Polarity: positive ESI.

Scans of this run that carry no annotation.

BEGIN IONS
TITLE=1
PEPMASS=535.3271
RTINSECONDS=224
80.055 18
89.061 33
102.068 10
124.082 12
133.085 74
146.094 21
155.101 15
177.111 46
207.088 13
305.187 17
310.121 10
377.200 10
419.206 10
517.270 10
518.316 13
533.264 46
533.307 41
535.321 100
END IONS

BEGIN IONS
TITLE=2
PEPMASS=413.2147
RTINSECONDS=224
89.056 5
93.066 5
99.044 5
124.083 6
125.095 9
136.093 4
137.093 5
149.091 6
151.111 7
155.107 4
177.114 6
187.106 5
195.104 6
209.113 5
239.125 5
242.043 5
394.266 6
413.213 100
END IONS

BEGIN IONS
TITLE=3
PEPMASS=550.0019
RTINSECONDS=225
83.050 15
89.058 57
111.074 17
124.080 16
133.085 100
146.093 19
155.098 50
166.087 19
177.111 59
181.048 17
199.124 58
221.132 16
265.148 37
335.175 16
343.104 17
379.218 15
547.252 29
547.292 61
END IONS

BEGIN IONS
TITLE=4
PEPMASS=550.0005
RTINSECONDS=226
127.106 44
133.089 49
155.066 39
155.103 88
166.089 77
177.116 45
181.087 40
184.074 55
199.128 52
243.152 39
333.150 40
435.242 37
477.318 47
531.239 38
532.292 37
533.299 49
547.250 62
547.291 100
END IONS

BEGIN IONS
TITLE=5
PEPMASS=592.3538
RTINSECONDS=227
89.059 94
133.084 100
135.077 49
146.092 44
166.087 72
168.109 46
177.106 61
188.105 54
210.112 51
245.139 34
349.197 52
353.136 33
447.244 34
521.291 40
537.258 37
575.318 35
589.303 64
590.257 38
END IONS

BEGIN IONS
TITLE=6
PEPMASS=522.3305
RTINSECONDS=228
89.061 24
159.104 16
166.086 12
177.113 11
183.104 12
187.029 11
207.067 10
221.132 19
293.131 11
318.183 11
332.135 10
349.178 13
353.136 12
377.205 11
415.111 15
472.828 10
519.292 100
520.299 23
END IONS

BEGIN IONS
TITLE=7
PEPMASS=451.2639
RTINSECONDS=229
133.083 4
135.078 7
151.114 4
153.090 5
177.110 5
179.105 5
235.094 6
263.137 5
313.073 5
335.180 9
431.218 5
431.247 6
433.259 5
434.271 5
449.169 6
449.216 17
449.250 57
451.270 100
END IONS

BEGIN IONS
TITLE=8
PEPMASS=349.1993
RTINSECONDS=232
123.082 2
133.103 2
137.093 2
143.111 2
148.023 2
153.090 2
161.098 3
204.087 2
249.129 2
257.189 2
258.134 2
311.115 2
331.184 2
333.204 3
338.178 2
347.144 3
347.185 4
349.197 100
END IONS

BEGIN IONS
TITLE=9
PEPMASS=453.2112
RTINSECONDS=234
123.081 6
151.077 4
176.117 4
209.077 10
225.109 4
251.087 6
251.124 4
309.168 5
321.167 6
335.183 26
349.197 6
377.198 9
393.217 5
450.208 4
450.261 8
451.179 4
451.267 100
453.210 63
END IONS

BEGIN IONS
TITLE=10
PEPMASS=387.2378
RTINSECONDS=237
83.051 10
125.095 17
171.101 9
186.096 11
189.109 9
190.122 11
214.088 10
216.145 10
245.133 11
258.127 9
333.238 12
351.244 12
353.183 10
367.213 10
385.190 14
385.253 9
385.291 12
387.241 100
END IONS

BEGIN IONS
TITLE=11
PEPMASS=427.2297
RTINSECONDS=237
121.098 5
123.080 5
125.096 6
127.077 5
127.113 8
133.101 6
145.096 6
165.090 8
165.125 6
217.132 7
227.125 6
257.116 5
389.272 5
407.247 5
413.226 7
425.215 9
425.240 10
427.232 100
END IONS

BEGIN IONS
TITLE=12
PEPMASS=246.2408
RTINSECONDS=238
85.102 8
88.076 9
97.091 6
99.043 6
106.083 9
107.063 7
121.063 8
121.097 7
125.092 7
163.067 9
172.053 9
182.184 10
184.063 8
209.154 8
213.120 10
228.209 6
235.093 7
246.245 100
END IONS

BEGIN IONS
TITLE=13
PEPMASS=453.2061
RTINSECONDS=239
80.055 5
102.067 3
111.079 4
126.048 4
133.087 5
137.097 4
177.112 3
183.140 3
251.119 5
309.164 9
310.178 3
333.166 3
335.185 5
433.257 9
437.206 4
450.282 3
451.267 100
453.211 55
END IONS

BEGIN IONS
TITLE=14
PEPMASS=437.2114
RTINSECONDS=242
107.087 4
165.126 4
173.097 4
183.101 4
211.090 3
235.092 5
246.163 4
264.111 4
274.149 4
291.159 5
293.133 4
377.223 4
417.253 7
418.264 7
434.264 4
435.237 40
435.271 100
437.213 56
END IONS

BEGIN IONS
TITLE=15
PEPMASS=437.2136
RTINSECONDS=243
80.053 5
103.043 3
127.076 4
133.084 4
163.075 4
190.105 3
227.128 5
233.119 3
279.237 3
291.190 6
378.237 3
391.247 4
417.264 8
419.277 6
423.123 4
435.236 53
435.271 100
437.215 74
END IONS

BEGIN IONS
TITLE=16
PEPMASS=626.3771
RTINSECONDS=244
89.065 4
133.085 10
177.088 4
228.913 5
246.924 4
414.975 5
456.992 4
479.001 5
540.010 4
541.004 7
559.019 7
622.039 6
623.032 100
623.402 4
624.035 28
624.335 7
624.381 4
624.427 4
END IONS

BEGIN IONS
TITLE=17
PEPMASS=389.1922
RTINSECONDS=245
101.058 9
141.091 15
147.077 10
193.077 18
199.094 9
200.118 9
213.113 18
235.155 10
282.166 9
292.158 10
335.261 13
346.282 11
352.208 9
387.184 21
387.235 21
387.262 12
387.289 12
389.195 100
END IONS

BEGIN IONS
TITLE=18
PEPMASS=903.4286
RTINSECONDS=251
209.047 4
227.057 8
245.069 12
246.072 3
263.079 8
283.085 3
301.092 15
319.107 4
455.232 9
467.253 4
469.223 4
471.189 100
472.190 23
473.204 4
475.200 5
579.379 3
901.534 4
903.427 8
END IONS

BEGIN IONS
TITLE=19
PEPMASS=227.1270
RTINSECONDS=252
81.068 11
97.102 11
99.044 6
109.102 18
113.092 7
126.100 10
135.080 9
138.066 10
160.056 9
167.143 12
181.119 7
199.082 11
205.089 16
207.135 7
208.144 8
209.157 7
210.151 9
227.130 100
END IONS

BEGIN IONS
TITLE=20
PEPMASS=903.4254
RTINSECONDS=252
209.118 3
245.074 4
263.084 8
295.219 3
301.096 10
319.107 10
399.268 3
400.146 3
422.155 4
447.231 4
455.235 5
469.265 3
471.189 100
472.198 17
473.199 10
549.303 4
666.168 4
901.534 10
END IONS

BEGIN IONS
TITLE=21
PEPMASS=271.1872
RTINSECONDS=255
93.070 4
123.113 4
137.096 5
151.116 12
166.052 7
169.121 5
177.083 7
182.025 7
183.034 7
208.087 7
208.123 5
214.121 4
217.191 6
235.174 7
251.163 4
253.119 6
253.218 5
271.190 100
END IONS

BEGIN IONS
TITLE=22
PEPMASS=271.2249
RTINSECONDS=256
99.009 72
109.102 100
110.103 91
137.134 69
149.132 84
157.102 66
161.131 78
162.138 78
177.019 59
192.075 69
193.001 69
194.151 75
195.133 59
235.060 72
235.167 69
236.210 69
237.145 66
249.044 62
END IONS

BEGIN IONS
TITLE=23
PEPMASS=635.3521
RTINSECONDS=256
119.092 23
161.093 26
233.101 31
254.147 22
309.197 24
323.183 25
333.196 29
335.186 26
349.158 25
349.197 29
419.244 24
435.258 25
492.793 22
525.632 23
579.343 28
632.314 31
633.303 47
633.357 100
END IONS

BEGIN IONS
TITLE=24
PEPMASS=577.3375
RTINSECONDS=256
80.054 11
99.041 12
155.099 11
167.104 11
181.017 11
181.085 13
211.104 11
213.109 12
221.151 11
249.145 16
374.191 10
379.197 13
405.233 12
437.252 16
559.282 11
574.312 18
575.315 100
577.331 65
END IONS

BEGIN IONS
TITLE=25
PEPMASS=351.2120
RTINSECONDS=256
101.061 4
159.118 5
161.095 4
191.021 5
194.776 5
197.136 6
217.155 5
230.101 4
257.143 5
258.130 6
279.130 5
280.112 5
287.198 9
313.222 5
331.263 4
333.217 6
349.200 48
351.212 100
END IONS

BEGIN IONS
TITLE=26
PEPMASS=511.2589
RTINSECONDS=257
105.068 12
125.094 11
131.086 10
150.100 13
155.067 11
188.091 12
226.084 11
274.202 12
305.181 14
316.177 12
367.207 12
411.224 11
447.280 13
491.263 16
491.295 17
509.264 47
509.305 18
511.252 100
END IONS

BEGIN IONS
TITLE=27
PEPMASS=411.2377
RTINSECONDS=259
87.050 12
111.095 10
153.089 10
167.099 14
195.097 18
201.165 11
205.121 17
227.107 13
243.165 13
257.045 14
316.056 12
364.137 12
375.110 17
375.214 23
409.076 12
409.221 41
409.254 57
411.234 100
END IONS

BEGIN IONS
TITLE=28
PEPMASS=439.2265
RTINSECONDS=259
97.065 21
123.084 21
135.079 50
151.078 19
153.089 27
163.064 22
184.075 36
205.092 19
233.140 29
244.135 22
283.141 23
310.115 20
318.988 20
382.689 32
395.139 24
436.275 100
437.221 81
437.256 94
END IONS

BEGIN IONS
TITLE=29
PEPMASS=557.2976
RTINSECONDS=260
125.000 20
139.073 14
184.074 100
208.121 17
251.157 18
305.184 14
401.217 77
409.213 15
444.203 15
501.320 13
519.328 15
539.313 15
548.709 14
554.313 52
555.269 24
555.316 46
555.390 14
557.305 38
END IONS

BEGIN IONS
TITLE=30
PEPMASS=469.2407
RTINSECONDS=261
99.038 9
101.056 12
107.090 11
123.043 12
125.092 9
141.089 9
143.107 11
157.087 11
164.994 9
177.126 9
249.141 11
281.138 10
283.156 9
466.246 18
466.281 9
467.240 46
467.253 43
469.246 100
END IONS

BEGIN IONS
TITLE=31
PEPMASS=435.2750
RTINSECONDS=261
83.049 2
119.083 2
139.074 2
213.119 3
221.121 2
231.108 2
235.130 2
287.179 2
293.106 2
317.180 2
320.121 2
363.221 2
415.238 2
417.256 3
419.276 2
433.217 9
433.255 32
435.271 100
END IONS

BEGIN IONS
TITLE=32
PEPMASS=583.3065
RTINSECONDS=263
124.077 16
165.052 10
184.071 10
222.120 10
229.122 12
249.147 11
254.130 14
350.198 11
369.247 10
387.221 12
395.208 12
563.237 10
567.300 10
580.321 25
580.352 45
581.301 45
581.362 71
583.306 100
END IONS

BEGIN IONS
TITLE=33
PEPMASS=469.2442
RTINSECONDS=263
117.086 9
123.042 11
133.085 10
143.101 12
161.094 10
167.108 10
183.101 10
209.114 15
227.126 13
367.221 11
393.232 10
417.302 10
466.248 15
466.276 13
467.222 19
467.261 39
467.301 16
469.242 100
END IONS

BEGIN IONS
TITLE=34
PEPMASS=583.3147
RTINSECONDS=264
135.072 15
153.089 30
171.115 14
177.126 19
184.063 16
218.087 13
281.158 17
289.180 14
301.167 17
335.188 13
395.255 15
435.229 16
565.302 13
580.327 16
580.368 43
581.258 39
581.357 61
583.310 100
END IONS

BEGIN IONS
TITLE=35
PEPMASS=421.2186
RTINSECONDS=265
123.040 14
125.092 14
143.099 7
164.073 9
165.083 8
211.093 18
229.099 8
233.116 35
234.116 8
235.126 7
319.181 6
330.175 7
363.186 7
387.239 6
401.215 22
403.278 15
419.239 53
421.221 100
END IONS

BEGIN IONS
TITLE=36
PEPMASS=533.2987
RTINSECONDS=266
99.044 11
145.096 14
213.080 12
213.115 14
235.165 11
249.110 12
276.129 12
333.201 18
373.227 16
419.240 14
477.288 15
478.285 11
515.291 29
530.329 11
531.251 22
531.297 51
531.644 13
533.301 100
END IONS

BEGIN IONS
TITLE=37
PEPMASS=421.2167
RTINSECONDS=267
131.091 10
155.112 10
167.069 8
168.110 8
197.126 12
227.136 8
233.117 19
251.134 9
267.256 9
334.207 8
335.251 8
337.142 11
345.098 9
369.735 8
378.132 10
385.261 9
419.241 81
421.219 100
END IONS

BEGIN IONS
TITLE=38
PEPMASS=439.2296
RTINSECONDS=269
123.078 3
127.074 4
135.082 3
143.087 3
153.065 3
154.099 3
175.109 4
191.127 3
194.033 3
239.152 3
249.144 4
312.142 3
420.245 4
421.260 3
436.278 10
437.250 15
437.281 15
439.229 100
END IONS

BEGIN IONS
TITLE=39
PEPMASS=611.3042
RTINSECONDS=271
167.071 5
168.114 6
227.125 6
232.130 8
265.147 6
309.165 7
345.219 5
423.198 8
423.231 5
579.977 7
587.439 5
591.371 7
592.363 6
608.304 10
608.343 9
609.339 23
609.747 6
611.304 100
END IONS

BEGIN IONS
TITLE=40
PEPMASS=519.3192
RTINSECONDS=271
125.098 24
185.058 13
207.109 15
207.134 14
227.133 16
245.136 12
341.195 14
359.199 11
361.195 18
373.228 16
387.239 20
483.296 11
501.310 41
510.245 11
517.224 12
517.273 57
517.311 65
519.327 100
END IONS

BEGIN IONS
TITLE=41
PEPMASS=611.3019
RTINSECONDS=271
89.058 4
109.078 4
139.074 4
149.095 6
169.097 5
177.129 4
183.100 4
207.107 4
281.132 5
307.124 4
351.176 4
403.209 4
423.201 4
435.209 4
495.219 4
608.348 12
609.330 22
611.302 100
END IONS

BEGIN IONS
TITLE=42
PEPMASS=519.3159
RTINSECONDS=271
177.092 19
177.126 17
179.108 33
189.109 24
217.147 51
235.170 17
277.178 17
321.127 24
333.160 24
359.210 24
387.231 42
388.247 24
483.272 21
501.308 24
502.309 18
516.272 29
516.311 18
517.307 100
END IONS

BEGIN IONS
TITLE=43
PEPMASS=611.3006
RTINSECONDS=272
89.057 6
139.074 5
149.099 7
177.110 9
227.125 5
262.114 5
299.171 5
351.162 7
409.241 6
423.196 11
593.392 5
597.333 7
607.658 5
608.314 7
608.427 5
609.284 12
609.352 32
611.306 100
END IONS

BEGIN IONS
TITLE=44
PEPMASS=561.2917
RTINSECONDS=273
139.072 20
199.102 28
213.112 41
217.155 19
227.128 22
373.182 36
383.222 19
387.203 58
401.218 40
447.271 20
487.277 21
507.261 22
523.352 30
525.265 50
543.279 98
544.295 26
558.307 37
559.324 100
END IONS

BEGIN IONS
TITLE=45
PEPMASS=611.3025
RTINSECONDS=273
125.094 14
143.105 14
153.096 13
221.121 10
265.137 11
267.172 12
297.174 9
311.224 11
337.133 10
409.223 9
451.230 10
455.228 11
608.313 16
608.348 22
609.272 19
609.322 41
609.354 51
611.305 100
END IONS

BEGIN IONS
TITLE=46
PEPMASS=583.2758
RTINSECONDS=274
146.094 8
173.116 8
207.142 9
211.097 10
227.137 10
245.066 7
245.136 8
395.168 13
401.223 7
409.184 10
563.322 12
567.318 7
579.358 10
580.343 22
581.287 37
581.331 18
581.364 22
583.274 100
END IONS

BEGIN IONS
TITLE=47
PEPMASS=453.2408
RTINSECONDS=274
143.105 9
181.085 14
191.144 13
201.126 10
213.096 9
227.123 21
250.099 10
255.185 11
259.166 11
293.181 10
313.123 11
351.217 17
403.656 9
433.279 12
435.273 19
451.227 28
451.269 64
453.244 100
END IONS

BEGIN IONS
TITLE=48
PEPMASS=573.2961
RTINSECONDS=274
97.063 35
141.090 29
143.104 49
153.090 47
228.170 46
251.121 40
265.140 35
280.157 32
349.167 37
351.193 33
352.184 38
383.222 31
385.197 51
399.184 31
415.228 40
555.305 56
571.303 41
573.302 100
END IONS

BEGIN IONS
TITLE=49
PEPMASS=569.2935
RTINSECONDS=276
133.102 6
151.073 8
184.076 5
187.092 5
217.113 6
225.113 5
245.135 6
301.181 4
377.238 4
394.204 5
395.202 9
409.225 6
535.332 7
555.297 5
566.379 13
567.293 12
567.383 6
569.293 100
END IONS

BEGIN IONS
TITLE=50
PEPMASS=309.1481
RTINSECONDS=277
91.057 8
107.052 22
119.082 8
122.037 8
133.061 18
135.080 14
147.048 14
147.081 8
161.058 14
162.067 35
177.093 8
185.095 13
197.102 9
235.079 12
267.102 17
273.174 10
307.201 12
309.150 100
END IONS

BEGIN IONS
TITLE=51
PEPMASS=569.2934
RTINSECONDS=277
125.095 3
190.089 3
227.128 4
251.126 3
251.154 2
263.181 2
367.168 2
371.212 3
381.186 5
395.203 4
415.236 2
551.348 2
565.363 2
566.327 5
566.375 5
567.311 12
567.391 4
569.293 100
END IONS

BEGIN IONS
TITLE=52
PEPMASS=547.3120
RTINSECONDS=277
125.094 38
157.088 15
213.113 41
217.108 19
227.125 19
245.135 32
341.193 26
359.208 32
369.226 22
373.224 22
387.200 25
387.240 29
415.237 18
511.295 46
529.303 100
530.298 17
545.343 23
547.307 30
END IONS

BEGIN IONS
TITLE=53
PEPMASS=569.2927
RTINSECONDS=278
133.086 4
143.104 3
199.096 4
205.118 3
211.095 3
227.125 4
381.189 16
395.201 5
409.215 5
463.055 3
479.291 3
551.322 6
553.325 4
566.328 6
566.378 11
567.317 10
567.369 7
569.290 100
END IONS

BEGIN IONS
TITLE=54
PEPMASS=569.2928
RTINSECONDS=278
99.042 4
146.090 4
207.092 3
211.093 6
213.114 3
227.129 7
245.140 3
279.096 3
314.162 3
396.214 4
409.182 4
415.230 5
497.192 4
566.336 3
566.373 8
567.279 10
567.316 17
569.291 100
END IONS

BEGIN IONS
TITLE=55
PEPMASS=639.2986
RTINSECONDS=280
105.069 10
153.087 11
221.142 10
253.092 10
319.225 11
335.220 10
373.196 10
395.189 13
437.208 10
451.251 10
584.332 10
620.331 12
636.338 13
636.386 15
637.331 44
637.386 33
637.428 10
639.302 100
END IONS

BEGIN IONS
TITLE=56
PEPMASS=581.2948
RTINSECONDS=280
123.040 22
125.092 16
181.119 12
209.075 18
213.123 13
267.122 12
338.199 12
348.194 15
379.226 15
397.194 12
404.717 11
407.208 17
423.184 12
563.316 14
578.331 23
579.267 14
579.347 100
581.296 98
END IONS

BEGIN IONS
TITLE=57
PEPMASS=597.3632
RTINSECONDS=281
115.073 15
125.097 20
133.085 22
145.103 12
165.087 13
175.073 15
335.183 17
363.174 12
369.239 12
379.198 14
400.207 10
423.198 21
451.233 11
579.384 10
594.321 25
594.367 19
595.276 28
595.340 100
END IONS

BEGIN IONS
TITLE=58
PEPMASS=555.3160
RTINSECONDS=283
119.089 5
133.081 6
165.088 7
175.106 8
184.070 6
195.104 6
227.127 12
245.133 10
292.187 6
301.173 5
395.197 7
399.241 7
409.216 7
552.318 10
552.995 7
553.272 18
553.325 18
555.313 100
END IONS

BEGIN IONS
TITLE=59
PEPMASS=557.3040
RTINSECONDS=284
99.044 18
125.101 12
133.087 20
165.124 16
189.109 15
209.116 10
227.127 13
245.143 19
259.168 15
313.158 14
367.229 15
401.216 13
419.245 14
450.240 13
537.347 24
539.280 11
554.320 19
555.309 100
END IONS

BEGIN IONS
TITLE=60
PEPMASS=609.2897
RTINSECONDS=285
109.074 6
115.072 7
125.094 6
133.086 9
155.102 5
175.111 4
227.127 4
268.156 5
421.191 7
423.197 9
435.194 8
443.185 4
589.337 5
595.356 5
606.333 11
607.314 24
607.343 27
609.288 100
END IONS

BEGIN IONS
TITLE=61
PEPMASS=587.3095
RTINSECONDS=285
147.081 18
168.106 20
175.094 24
213.113 18
227.130 70
229.140 24
357.212 18
385.220 23
399.204 27
400.199 18
403.225 19
413.230 39
415.229 25
569.295 100
570.297 24
584.315 26
585.264 18
585.329 30
END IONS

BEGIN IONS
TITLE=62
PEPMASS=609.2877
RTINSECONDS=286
89.057 4
133.084 10
224.088 4
227.132 4
228.142 4
347.187 6
363.184 4
369.195 4
388.239 4
421.191 5
423.198 10
446.242 4
588.341 4
588.373 4
606.343 9
607.322 17
607.340 19
609.290 100
END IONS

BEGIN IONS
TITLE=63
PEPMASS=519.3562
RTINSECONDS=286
117.092 15
125.096 26
143.106 21
166.094 13
194.101 14
217.104 21
217.144 22
221.113 15
248.172 13
286.226 16
289.173 14
359.242 93
403.237 23
459.267 14
501.341 24
516.296 23
517.266 70
517.318 100
END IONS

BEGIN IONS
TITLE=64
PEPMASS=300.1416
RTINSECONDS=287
123.078 97
125.095 71
144.036 45
145.098 100
146.106 54
151.065 65
153.022 55
171.113 45
187.993 45
194.988 46
207.058 74
219.072 52
239.103 48
245.069 92
248.164 48
265.177 58
293.172 49
300.137 86
END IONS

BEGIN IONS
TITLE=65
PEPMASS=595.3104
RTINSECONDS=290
177.101 3
180.116 3
209.079 5
221.141 3
227.131 4
252.825 2
407.212 7
409.226 5
435.192 5
437.219 3
477.214 4
557.321 2
561.359 3
563.386 3
592.409 6
593.293 8
593.333 17
595.309 100
END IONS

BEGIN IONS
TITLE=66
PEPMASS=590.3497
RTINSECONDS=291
89.060 75
111.081 48
133.086 80
177.114 46
189.112 52
191.105 73
227.124 100
239.124 48
245.134 54
403.228 69
413.214 60
471.129 43
555.312 81
556.319 41
557.324 52
588.312 50
588.354 43
590.341 43
END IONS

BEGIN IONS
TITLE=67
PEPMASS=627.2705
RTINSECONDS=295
133.100 14
213.109 14
227.056 21
227.128 38
241.078 13
245.068 14
245.134 13
263.082 25
436.196 19
439.162 14
453.173 14
457.179 21
623.314 24
624.036 66
624.312 100
625.041 13
625.318 42
627.264 92
END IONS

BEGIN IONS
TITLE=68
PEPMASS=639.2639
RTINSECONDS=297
102.066 11
115.076 13
179.193 11
195.107 11
227.062 19
277.194 12
293.134 13
399.120 13
437.245 24
451.153 15
468.296 12
593.335 17
605.418 16
635.427 23
636.378 34
636.439 48
637.318 100
637.395 36
END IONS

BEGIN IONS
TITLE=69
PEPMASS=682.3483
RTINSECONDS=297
133.087 27
161.100 23
167.105 23
184.073 40
227.141 31
387.203 20
437.241 25
477.242 24
493.241 32
495.266 21
665.368 34
679.324 80
679.363 43
679.461 76
680.332 40
680.418 44
680.463 26
682.352 100
END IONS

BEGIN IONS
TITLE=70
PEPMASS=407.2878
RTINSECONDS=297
102.091 7
123.043 6
125.095 11
131.971 6
139.169 6
183.141 7
189.033 6
205.111 7
211.096 6
234.124 8
236.103 9
236.143 11
267.126 7
391.265 7
405.187 10
405.231 14
405.260 11
407.291 100
END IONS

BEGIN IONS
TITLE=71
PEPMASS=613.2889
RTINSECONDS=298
89.060 26
149.095 11
165.093 9
205.122 10
221.120 12
227.126 14
245.075 17
245.136 15
263.079 9
315.191 11
423.203 11
425.185 39
427.233 14
437.213 10
583.315 11
597.326 18
611.307 100
613.293 82
END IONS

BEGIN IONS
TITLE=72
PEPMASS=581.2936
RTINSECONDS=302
97.062 7
111.078 10
165.090 9
169.079 7
195.121 8
225.112 8
227.120 8
245.143 9
265.143 9
291.194 9
359.229 7
363.141 7
363.199 7
463.269 7
578.347 28
579.308 15
579.360 40
581.297 100
END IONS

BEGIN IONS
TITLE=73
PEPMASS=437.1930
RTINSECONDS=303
93.035 5
105.071 5
135.078 5
144.057 6
157.075 5
185.135 6
190.165 5
202.066 5
209.050 5
236.065 5
240.110 5
266.209 5
279.117 7
309.148 5
335.164 8
435.231 15
435.275 23
437.196 100
END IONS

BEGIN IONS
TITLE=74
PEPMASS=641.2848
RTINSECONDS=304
125.093 6
135.114 6
171.100 9
191.038 6
213.107 6
227.057 25
227.126 29
228.135 7
245.069 22
263.083 15
415.223 6
453.178 50
454.174 6
455.232 6
471.193 18
638.385 7
639.332 19
641.282 100
END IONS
